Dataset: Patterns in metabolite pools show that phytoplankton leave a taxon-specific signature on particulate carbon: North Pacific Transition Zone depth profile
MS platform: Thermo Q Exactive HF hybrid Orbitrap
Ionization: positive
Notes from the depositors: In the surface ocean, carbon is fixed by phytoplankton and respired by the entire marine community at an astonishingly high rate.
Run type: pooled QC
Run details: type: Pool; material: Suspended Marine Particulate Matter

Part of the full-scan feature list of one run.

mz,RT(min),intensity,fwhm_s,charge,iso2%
161.082,1.66,3.1e4,11,-,-
244.227,1.68,6.3e4,6,-,-
279.159,1.68,5.4e4,112,-,-
412.269,1.68,4.8e4,8,-,-
107.086,1.68,4.7e4,64,-,-
389.269,1.68,4.5e4,5,-,-
145.097,1.68,3.7e4,62,-,-
205.122,1.68,3.7e4,9,-,-
316.285,1.68,3.6e4,58,-,-
313.044,1.68,3.4e4,32,-,-
410.254,1.68,3.2e4,6,-,-
272.150,1.68,3.0e4,26,-,-
288.290,1.69,7.7e4,21,-,-
163.075,1.69,7.7e4,10,-,-
396.275,1.69,7.2e4,9,-,-
158.154,1.69,5.7e4,148,-,-
368.243,1.69,5.3e4,9,-,-
239.128,1.69,4.9e4,12,-,-
107.050,1.69,4.2e4,25,-,-
384.238,1.69,3.7e4,9,-,-
356.938,1.69,3.6e4,60,-,-
184.108,1.69,3.1e4,8,-,-
192.138,1.71,5.0e4,20,-,-
238.915,1.71,4.9e4,117,-,-
338.237,1.71,3.9e4,11,-,-
634.272,1.71,2.8e4,9,-,-
256.175,1.72,1.1e5,7,-,-
234.134,1.72,8.7e4,6,-,-
173.081,1.72,5.6e4,7,-,-
312.910,1.72,4.7e4,95,-,-
227.540,1.72,3.1e4,8,-,-
133.076,1.72,3.0e4,31,-,-
228.196,1.74,1.1e5,124,-,-
401.306,1.74,8.1e4,14,-,-
113.060,1.74,5.5e4,11,-,-
188.128,1.74,3.7e4,18,-,-
62.982,1.74,2.7e4,12,-,-
156.113,1.74,2.6e4,5,-,-
216.085,1.75,3.7e4,7,-,-
105.034,1.75,3.4e4,15,-,-
169.122,1.75,2.9e4,19,-,-
98.080,1.75,2.6e4,15,-,-
149.060,1.77,9.3e4,7,-,-
180.159,1.77,8.8e4,7,-,-
356.227,1.77,7.4e4,7,-,-
251.185,1.77,6.6e4,6,-,-
272.169,1.77,6.3e4,6,-,-
274.274,1.77,6.2e4,16,-,-
365.301,1.77,4.8e4,6,-,-
293.211,1.77,4.4e4,8,-,-
211.097,1.77,4.4e4,5,-,-
95.050,1.77,3.1e4,19,-,-
339.264,1.77,3.0e4,7,-,-
218.104,1.77,2.8e4,16,-,-
97.065,1.79,4.6e4,52,-,-
220.133,1.79,4.4e4,8,-,-
695.323,1.79,3.2e4,20,-,-
143.154,1.79,2.7e4,12,-,-
161.096,1.80,5.0e4,98,-,-
218.139,1.82,4.9e4,6,-,-
198.186,1.82,4.8e4,10,-,-
197.117,1.82,4.3e4,7,-,-
123.117,1.82,3.6e4,12,-,-
255.207,1.82,2.9e4,7,-,-
328.202,1.82,2.7e4,10,-,-
196.170,1.83,1.0e5,7,-,-
153.091,1.83,4.4e4,8,-,-
112.095,1.83,3.9e4,15,-,-
100.059,1.83,3.5e4,32,-,-
156.138,1.83,3.5e4,19,-,-
166.975,1.83,3.2e4,7,-,-
137.096,1.83,3.1e4,6,-,-
109.102,1.85,1.0e5,32,-,-
163.087,1.85,5.6e4,321,-,-
186.149,1.85,3.7e4,9,-,-
299.160,1.85,3.5e4,18,-,-
114.055,1.85,3.3e4,29,-,-
240.171,1.85,2.7e4,5,-,-
375.290,1.86,1.3e5,7,-,-
476.307,1.86,5.8e4,6,-,-
403.322,1.86,4.8e4,5,-,-
166.109,1.86,3.6e4,14,-,-
135.092,1.86,2.9e4,23,-,-
328.842,1.86,2.9e4,14,-,-
322.242,1.86,2.6e4,5,-,-
432.280,1.88,1.2e5,6,-,-
419.316,1.88,5.9e4,12,-,-
210.170,1.88,5.0e4,5,-,-
165.077,1.88,4.4e4,112,-,-
184.170,1.88,4.3e4,5,-,-
413.778,1.88,3.8e4,28,-,-
302.139,1.88,3.8e4,28,-,-
265.143,1.88,3.1e4,10,-,-
284.295,1.88,2.8e4,5,-,-
193.144,1.89,8.8e4,6,-,-
145.097,1.89,3.6e4,18,-,-
295.238,1.89,2.9e4,6,-,-
117.091,1.89,2.6e4,13,-,-
241.118,1.91,1.5e5,5,-,-
297.160,1.91,5.2e4,123,-,-
177.077,1.91,4.1e4,5,-,-
384.978,1.91,3.5e4,15,-,-
89.080,1.91,3.4e4,7,-,-
186.222,1.91,3.1e4,8,-,-
161.082,1.91,2.8e4,5,-,-
446.865,1.91,2.5e4,8,-,-
262.144,1.92,5.1e4,38,-,-
211.300,1.92,3.4e4,10,-,-
136.112,1.92,3.1e4,10,-,-
180.044,1.92,3.0e4,5,-,-
90.055,1.92,2.9e4,10,-,-
212.165,1.92,2.9e4,5,-,-
191.031,1.94,9.9e4,5,-,-
176.093,1.94,3.6e4,20,-,-
156.991,1.94,3.1e4,25,-,-
209.013,1.94,2.8e4,16,-,-
327.201,1.95,6.5e4,5,-,-
414.989,1.95,5.8e4,30,-,-
357.968,1.95,4.4e4,25,-,-
119.086,1.95,3.9e4,26,-,-
199.049,1.95,3.7e4,20,-,-
272.150,1.95,3.3e4,8,-,-
227.538,1.95,3.2e4,8,-,-
279.170,1.97,7.2e4,9,-,-
328.202,1.97,3.8e4,5,-,-
115.095,1.97,3.5e4,5,-,-
281.222,1.97,3.3e4,5,-,-
240.123,1.97,2.6e4,10,-,-
283.165,1.98,6.1e4,13,-,-
234.912,1.98,5.8e4,110,-,-
170.129,1.98,4.0e4,25,-,-
373.962,1.98,2.9e4,6,-,-
283.175,2.00,1.5e5,5,-,-
245.186,2.00,1.3e5,10,-,-
146.063,2.00,9.0e4,5,-,-
143.107,2.00,6.9e4,5,-,-
182.129,2.00,5.0e4,126,-,-
107.050,2.00,4.2e4,24,-,-
332.186,2.00,4.0e4,70,-,-
153.139,2.00,3.7e4,33,-,-
301.176,2.00,3.2e4,10,-,-
406.222,2.00,3.2e4,13,-,-
147.055,2.00,3.1e4,15,-,-
132.077,2.00,3.0e4,8,-,-
203.129,2.00,2.9e4,15,-,-
209.103,2.00,2.9e4,5,-,-
147.092,2.00,2.8e4,16,-,-
111.081,2.00,2.6e4,7,-,-
297.049,2.01,5.2e4,25,-,-
121.076,2.01,3.1e4,11,-,-
342.218,2.01,2.8e4,6,-,-
166.134,2.03,1.2e5,10,-,-
289.249,2.03,5.7e4,5,-,-
134.064,2.04,7.9e4,6,-,-
167.107,2.04,6.0e4,14,-,-
331.202,2.04,4.0e4,25,-,-
174.149,2.04,3.7e4,4,-,-
339.265,2.04,3.4e4,5,-,-
305.244,2.04,3.3e4,4,-,-
201.113,2.04,2.7e4,13,-,-
126.086,2.06,4.3e4,21,-,-
185.117,2.06,3.2e4,7,-,-
95.050,2.06,3.0e4,6,-,-
211.108,2.06,3.0e4,11,-,-
343.296,2.07,1.1e5,9,-,-
180.102,2.07,7.5e4,26,-,-
164.118,2.07,4.5e4,132,-,-
373.093,2.09,7.1e4,36,-,-
206.129,2.09,3.9e4,25,-,-
218.129,2.09,3.9e4,26,-,-
356.938,2.09,3.6e4,19,-,-
180.045,2.09,3.2e4,5,-,-
421.233,2.09,3.0e4,17,-,-
173.129,2.09,2.9e4,5,-,-
374.239,2.10,4.9e4,4,-,-
285.030,2.10,4.9e4,20,-,-
108.056,2.10,3.9e4,25,-,-
211.300,2.10,3.7e4,5,-,-
165.139,2.10,2.9e4,12,-,-
353.353,2.10,2.7e4,11,-,-
194.104,2.10,2.5e4,5,-,-
192.888,2.12,1.2e5,121,-,-
117.103,2.12,6.8e4,8,-,-
405.200,2.12,5.5e4,88,-,-
112.059,2.12,2.9e4,8,-,-
148.039,2.13,2.5e4,9,-,-
385.110,2.15,1.3e5,6,-,-
302.196,2.15,8.1e4,6,-,-
173.092,2.15,3.8e4,8,-,-
133.086,2.16,6.9e4,5,-,-
265.155,2.16,5.9e4,10,-,-
658.251,2.16,5.0e4,98,-,-
131.163,2.16,4.3e4,134,-,-
323.175,2.16,4.2e4,16,-,-
263.142,2.16,3.9e4,7,-,-
328.842,2.16,3.8e4,5,-,-
486.844,2.16,3.1e4,12,-,-
446.865,2.16,2.8e4,8,-,-
145.076,2.18,6.0e4,25,-,-
236.910,2.18,4.4e4,110,-,-
112.095,2.18,3.8e4,9,-,-
246.170,2.20,1.6e5,10,-,-
212.164,2.20,7.5e4,6,-,-
230.175,2.20,5.9e4,5,-,-
138.091,2.20,5.0e4,36,-,-
135.097,2.20,4.7e4,5,-,-
189.002,2.20,3.6e4,17,-,-
136.112,2.20,3.2e4,5,-,-
222.053,2.21,8.6e4,5,-,-
203.129,2.21,3.2e4,4,-,-
198.053,2.23,1.2e5,5,-,-
129.070,2.23,4.9e4,12,-,-
127.075,2.23,4.9e4,12,-,-
488.844,2.23,4.4e4,15,-,-
172.097,2.23,4.1e4,5,-,-
272.150,2.23,3.9e4,15,-,-
193.134,2.24,1.4e5,144,-,-
126.091,2.24,9.0e4,16,-,-
121.065,2.24,4.9e4,15,-,-
244.119,2.24,4.5e4,54,-,-
223.095,2.24,4.2e4,14,-,-
170.129,2.24,4.1e4,53,-,-
240.171,2.24,3.6e4,11,-,-
150.091,2.24,3.6e4,39,-,-
133.076,2.24,3.5e4,27,-,-
177.102,2.24,3.3e4,14,-,-
230.140,2.26,1.4e5,460,-,-
138.066,2.26,1.3e5,300,-,-
164.082,2.26,1.0e5,113,-,-
165.102,2.26,1.0e5,441,-,-
205.109,2.26,6.9e4,37,-,-
262.165,2.26,6.9e4,14,-,-
117.070,2.26,6.6e4,14,-,-
244.133,2.26,5.6e4,46,-,-
198.113,2.26,5.4e4,74,-,-
255.134,2.26,5.2e4,5,-,-
216.124,2.26,5.0e4,75,-,-
288.144,2.26,5.0e4,37,-,-
208.108,2.26,4.6e4,133,-,-
93.070,2.26,4.6e4,15,-,-
302.207,2.26,4.3e4,9,-,-
396.169,2.26,3.9e4,18,-,-
353.220,2.26,3.4e4,4,-,-
148.087,2.27,1.4e5,131,-,-
282.170,2.27,1.4e5,7,-,-
170.118,2.27,1.4e5,6,-,-
259.255,2.27,1.4e5,5,-,-
149.082,2.27,1.3e5,139,-,-
138.103,2.27,1.2e5,7,-,-
180.113,2.27,1.1e5,25,-,-
123.081,2.27,1.1e5,13,-,-
89.060,2.27,1.1e5,5,-,-
217.155,2.27,1.0e5,5,-,-
166.086,2.27,1.0e5,7,-,-
193.109,2.27,9.7e4,12,-,-
201.112,2.27,9.0e4,6,-,-
95.086,2.27,8.7e4,11,-,-
231.124,2.27,8.5e4,9,-,-
162.103,2.27,8.5e4,126,-,-
105.070,2.27,8.3e4,9,-,-
155.107,2.27,8.1e4,11,-,-
190.097,2.27,7.7e4,53,-,-
120.081,2.27,7.5e4,14,-,-
149.071,2.27,7.4e4,8,-,-
246.134,2.27,7.2e4,7,-,-
204.124,2.27,6.7e4,15,-,-
155.118,2.27,6.7e4,7,-,-
356.155,2.27,6.5e4,4,-,-
210.113,2.27,6.4e4,12,-,-
264.159,2.27,6.2e4,23,-,-
192.113,2.27,5.9e4,429,-,-
219.124,2.27,5.5e4,12,-,-
209.129,2.27,5.4e4,8,-,-
147.055,2.27,5.0e4,5,-,-
288.192,2.27,4.9e4,4,-,-
211.108,2.27,4.8e4,43,-,-
136.062,2.27,4.7e4,33,-,-
202.108,2.27,4.6e4,41,-,-
115.087,2.27,4.4e4,183,-,-
169.109,2.27,4.4e4,17,-,-
283.165,2.27,3.8e4,8,-,-
147.092,2.27,3.1e4,11,-,-
111.081,2.27,3.0e4,12,-,-
164.107,2.29,1.5e5,15,-,-
189.113,2.29,1.3e5,49,-,-
316.285,2.29,1.2e5,4,-,-
196.145,2.29,1.1e5,4,-,-
137.071,2.29,1.0e5,18,-,-
237.123,2.29,9.9e4,5,-,-
232.119,2.29,9.3e4,6,-,-
187.108,2.29,9.2e4,6,-,-
191.093,2.29,9.1e4,19,-,-
295.165,2.29,8.8e4,5,-,-
203.139,2.29,8.7e4,10,-,-
156.102,2.29,8.4e4,6,-,-
134.071,2.29,8.1e4,137,-,-
175.098,2.29,8.1e4,65,-,-
178.097,2.29,7.8e4,134,-,-
169.086,2.29,6.9e4,4,-,-
176.082,2.29,6.8e4,31,-,-
445.274,2.29,6.7e4,77,-,-
128.107,2.29,6.7e4,40,-,-
329.280,2.29,6.2e4,23,-,-
256.166,2.29,5.9e4,18,-,-
154.086,2.29,5.8e4,15,-,-
178.086,2.29,5.6e4,4,-,-
225.123,2.29,5.2e4,20,-,-
204.113,2.29,4.7e4,10,-,-
242.284,2.29,4.5e4,13,-,-
135.081,2.29,4.5e4,14,-,-
176.118,2.29,4.5e4,280,-,-
154.080,2.29,4.4e4,5,-,-
194.093,2.29,4.3e4,31,-,-
187.097,2.29,4.3e4,20,-,-
234.134,2.29,4.2e4,20,-,-
158.081,2.29,3.9e4,54,-,-
174.113,2.29,3.7e4,11,-,-
299.161,2.29,3.7e4,36,-,-
161.071,2.29,3.6e4,11,-,-
90.056,2.29,3.6e4,23,-,-
152.107,2.29,3.3e4,21,-,-
110.097,2.29,3.0e4,9,-,-
142.098,2.30,1.5e5,6,-,-
84.045,2.30,1.4e5,8,-,-
380.174,2.30,1.4e5,8,-,-
187.004,2.30,1.2e5,5,-,-
135.067,2.30,1.0e5,29,-,-
173.129,2.30,9.6e4,5,-,-
166.109,2.30,9.0e4,5,-,-
191.128,2.30,8.5e4,24,-,-
85.040,2.30,7.4e4,13,-,-
82.066,2.30,7.2e4,68,-,-
188.128,2.30,6.8e4,13,-,-
230.103,2.30,6.0e4,10,-,-
136.076,2.30,5.9e4,11,-,-
244.264,2.30,5.5e4,26,-,-
312.193,2.30,5.3e4,7,-,-
152.071,2.30,5.0e4,72,-,-
189.002,2.30,4.9e4,4,-,-
218.104,2.30,4.7e4,7,-,-
190.072,2.30,4.3e4,7,-,-
184.108,2.30,4.0e4,12,-,-
93.045,2.30,3.8e4,24,-,-
63.058,2.30,3.8e4,10,-,-
297.160,2.30,3.8e4,10,-,-
114.055,2.30,3.5e4,22,-,-
142.086,2.32,1.2e5,127,-,-
394.190,2.32,1.2e5,5,-,-
137.082,2.32,6.7e4,36,-,-
165.077,2.32,6.5e4,7,-,-
336.148,2.32,6.3e4,16,-,-
177.077,2.32,5.8e4,27,-,-
330.264,2.32,5.4e4,18,-,-
130.061,2.32,5.1e4,5,-,-
164.093,2.32,5.1e4,92,-,-
578.274,2.32,4.3e4,15,-,-
145.097,2.32,4.3e4,18,-,-
154.061,2.32,4.3e4,10,-,-
243.134,2.32,3.2e4,7,-,-
168.088,2.33,4.5e4,13,-,-
385.197,2.33,3.7e4,6,-,-
161.082,2.33,3.7e4,5,-,-
119.086,2.35,1.4e5,7,-,-
180.045,2.35,5.0e4,26,-,-
280.121,2.35,4.5e4,26,-,-
211.300,2.35,4.3e4,14,-,-
111.067,2.36,1.7e5,131,-,-
210.076,2.36,4.4e4,32,-,-
176.093,2.36,3.8e4,25,-,-
126.078,2.38,1.1e5,155,-,-
445.667,2.38,1.1e5,71,-,-
261.160,2.38,4.6e4,26,-,-
275.144,2.38,4.4e4,9,-,-
130.134,2.39,6.5e4,23,-,-
113.084,2.39,4.8e4,12,-,-
318.155,2.39,3.0e4,6,-,-
270.134,2.41,4.6e4,8,-,-
197.129,2.41,4.0e4,28,-,-
132.138,2.41,3.7e4,19,-,-
156.991,2.41,3.6e4,14,-,-
112.095,2.41,3.4e4,15,-,-
551.211,2.42,1.0e5,46,-,-
257.113,2.42,3.7e4,13,-,-
106.066,2.42,3.4e4,46,-,-
76.076,2.42,3.1e4,22,-,-
461.140,2.44,7.2e4,51,-,-
686.690,2.44,3.9e4,8,-,-
281.150,2.44,3.4e4,16,-,-
156.138,2.44,2.7e4,15,-,-
456.156,2.45,6.1e4,109,-,-
199.144,2.45,3.4e4,11,-,-
199.049,2.47,3.5e4,28,-,-
210.028,2.47,3.3e4,7,-,-
119.086,2.48,8.5e4,8,-,-
256.300,2.48,5.9e4,24,-,-
209.013,2.48,3.9e4,19,-,-
324.077,2.48,3.5e4,5,-,-
192.139,2.48,3.3e4,19,-,-
383.400,2.50,6.7e4,48,-,-
386.977,2.50,4.7e4,31,-,-
